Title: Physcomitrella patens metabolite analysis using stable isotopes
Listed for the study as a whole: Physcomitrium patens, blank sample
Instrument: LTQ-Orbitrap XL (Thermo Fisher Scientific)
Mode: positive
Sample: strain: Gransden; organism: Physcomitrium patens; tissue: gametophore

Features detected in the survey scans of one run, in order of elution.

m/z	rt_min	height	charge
650.280	14.23	8.1e5	-
651.283	14.23	7.4e5	-
648.273	14.23	7.0e5	-
580.273	14.23	6.6e5	1
282.127	14.23	6.3e5	-
652.287	14.23	5.6e5	1
528.249	14.23	4.6e5	-
529.252	14.23	3.8e5	1
527.246	14.23	3.5e5	-
301.160	14.23	3.0e5	-
326.181	14.23	2.8e5	-
283.130	14.23	2.4e5	-
319.079	14.23	2.2e5	-
609.280	14.26	2.5e5	1
608.277	14.26	2.1e5	-
636.427	14.26	1.5e5	-
328.161	14.29	7.3e5	-
329.164	14.29	4.9e5	-
149.081	14.29	2.8e5	-
330.167	14.29	2.2e5	-
310.096	14.29	1.5e5	-
180.643	14.34	3.3e5	-
173.136	14.34	2.3e5	-
321.112	14.37	8.5e5	-
322.115	14.37	7.1e5	-
323.119	14.37	3.1e5	1
359.276	14.39	3.9e5	-
181.145	14.39	2.7e5	1
360.279	14.39	2.5e5	-
358.272	14.42	4.4e5	-
357.269	14.42	3.8e5	-
319.725	14.42	3.3e5	-
320.227	14.42	2.9e5	-
323.128	14.42	2.3e5	-
170.652	14.42	2.1e5	-
324.131	14.42	2.1e5	-
320.728	14.42	2.0e5	-
319.223	14.42	1.7e5	-
171.655	14.42	1.6e5	-
360.333	14.44	6.4e5	-
250.139	14.44	6.0e5	-
361.336	14.44	3.3e5	-
171.153	14.44	2.2e5	-
558.260	14.44	2.0e5	-
335.232	14.44	1.6e5	-
334.730	14.44	1.6e5	-
335.734	14.44	1.6e5	2
362.340	14.44	1.5e5	-
559.263	14.44	1.5e5	-
321.230	14.44	1.4e5	2
444.145	14.47	5.7e5	-
529.252	14.47	2.9e5	-
311.134	14.47	2.3e5	-
251.143	14.47	1.9e5	-
312.137	14.47	1.5e5	-
636.427	14.52	2.0e5	-
637.430	14.52	1.8e5	-
638.434	14.52	1.7e5	-
625.743	14.52	1.6e5	-
626.747	14.52	1.6e5	2
579.269	14.54	5.0e5	1
163.146	14.54	3.5e5	2
578.266	14.54	3.1e5	-
163.658	14.54	2.9e5	-
163.147	14.54	2.8e5	-
163.647	14.54	2.4e5	-
164.161	14.54	2.2e5	-
164.150	14.54	1.8e5	2
561.239	14.57	9.1e5	-
101.060	14.57	7.8e5	1
331.316	14.57	6.4e5	-
305.718	14.57	4.1e5	2
253.210	14.57	3.7e5	-
266.223	14.57	3.5e5	-
606.416	14.57	2.8e5	-
332.320	14.57	2.6e5	1
605.413	14.57	2.5e5	-
210.160	14.57	2.3e5	-
254.214	14.57	2.3e5	-
443.769	14.57	1.8e5	2
267.226	14.57	1.7e5	-
211.164	14.57	1.7e5	-
608.423	14.57	1.6e5	-
252.207	14.59	6.5e5	-
163.149	14.59	5.3e5	2
163.650	14.59	4.1e5	1
163.155	14.59	4.0e5	-
163.159	14.59	3.1e5	-
163.144	14.59	2.5e5	2
607.419	14.59	2.5e5	-
163.657	14.59	2.2e5	-
325.287	14.59	1.8e5	-
325.303	14.59	1.8e5	-
164.159	14.59	1.6e5	-
327.297	14.59	1.6e5	-
361.139	14.62	2.1e5	-
620.395	14.62	2.1e5	-
621.399	14.62	2.0e5	-
627.750	14.62	2.0e5	2
181.575	14.62	1.9e5	-
163.148	14.62	1.8e5	-
619.391	14.62	1.7e5	-
622.402	14.62	1.7e5	-
362.143	14.62	1.5e5	-
181.073	14.64	2.2e5	-
444.145	14.67	1.0e6	1
204.629	14.69	3.2e5	-
196.152	14.69	2.1e5	-
197.156	14.72	3.5e5	-
197.657	14.75	5.7e5	-
354.111	14.75	4.0e5	-
371.138	14.75	3.9e5	-
370.134	14.75	3.5e5	-
353.108	14.75	3.4e5	-
372.141	14.75	3.0e5	1
198.159	14.75	2.8e5	-
458.160	14.75	1.6e5	-
173.136	14.78	4.9e5	-
173.638	14.78	3.1e5	-
174.139	14.78	2.0e5	-
189.149	14.78	1.6e5	-
279.101	14.78	1.5e5	-
312.155	14.80	6.5e5	-
313.159	14.80	3.7e5	-
372.203	14.80	2.1e5	-
314.162	14.80	2.0e5	-
345.265	14.80	1.8e5	-
372.705	14.80	1.8e5	-
371.701	14.80	1.7e5	-
188.643	14.80	1.7e5	-
373.206	14.80	1.5e5	2
179.138	14.83	9.4e5	1
393.305	14.83	5.6e5	-
286.074	14.83	4.4e5	-
198.661	14.83	3.9e5	2
394.308	14.83	3.3e5	-
354.192	14.83	1.6e5	-
287.078	14.83	1.5e5	-
195.146	14.85	2.2e5	1
395.311	14.85	1.5e5	-
358.272	14.88	7.7e5	-
357.268	14.88	7.0e5	-
359.275	14.88	6.5e5	-
181.145	14.88	5.8e5	1
205.632	14.88	4.5e5	-
360.278	14.88	4.0e5	-
300.054	14.88	3.6e5	-
301.057	14.88	3.0e5	-
181.646	14.88	2.6e5	-
166.086	14.88	2.6e5	-
361.282	14.88	2.1e5	-
205.131	14.91	7.8e5	-
457.157	14.91	3.6e5	-
407.248	14.91	3.3e5	-
195.152	14.91	1.7e5	-
172.128	14.93	3.6e5	-
456.154	14.93	3.2e5	-
355.115	14.93	2.7e5	-
172.630	14.93	2.3e5	-
321.166	14.96	4.4e5	-
371.138	14.96	3.9e5	-
354.111	14.96	3.8e5	-
353.108	14.96	3.6e5	-
168.093	14.96	3.4e5	-
370.134	14.96	3.3e5	-
372.141	14.96	2.2e5	-
335.097	14.96	2.2e5	-
336.101	14.96	2.1e5	-
171.664	14.99	8.9e5	-
277.111	14.99	5.9e5	-
386.184	14.99	4.4e5	-
169.096	14.99	3.6e5	-
278.115	14.99	2.7e5	-
322.169	14.99	2.1e5	-
173.671	15.04	3.4e5	-
231.050	15.04	1.6e5	-
277.092	15.04	1.5e5	-
210.160	15.07	4.4e5	-
211.163	15.07	2.3e5	-
635.414	15.09	8.9e5	-
634.411	15.09	8.7e5	-
636.418	15.09	6.5e5	-
170.657	15.09	5.8e5	2
170.168	15.09	5.6e5	2
637.421	15.09	4.8e5	1
318.211	15.09	4.2e5	-
170.151	15.09	4.1e5	-
170.668	15.09	3.8e5	-
339.301	15.09	3.1e5	-
170.652	15.09	3.0e5	-
171.169	15.09	2.5e5	-
340.304	15.09	2.2e5	-
339.335	15.09	2.1e5	-
171.156	15.09	1.6e5	-
171.674	15.09	1.5e5	-
385.181	15.12	1.0e6	-
361.243	15.12	6.8e5	-
361.745	15.12	6.5e5	-
362.246	15.12	5.1e5	1
362.748	15.12	4.6e5	2
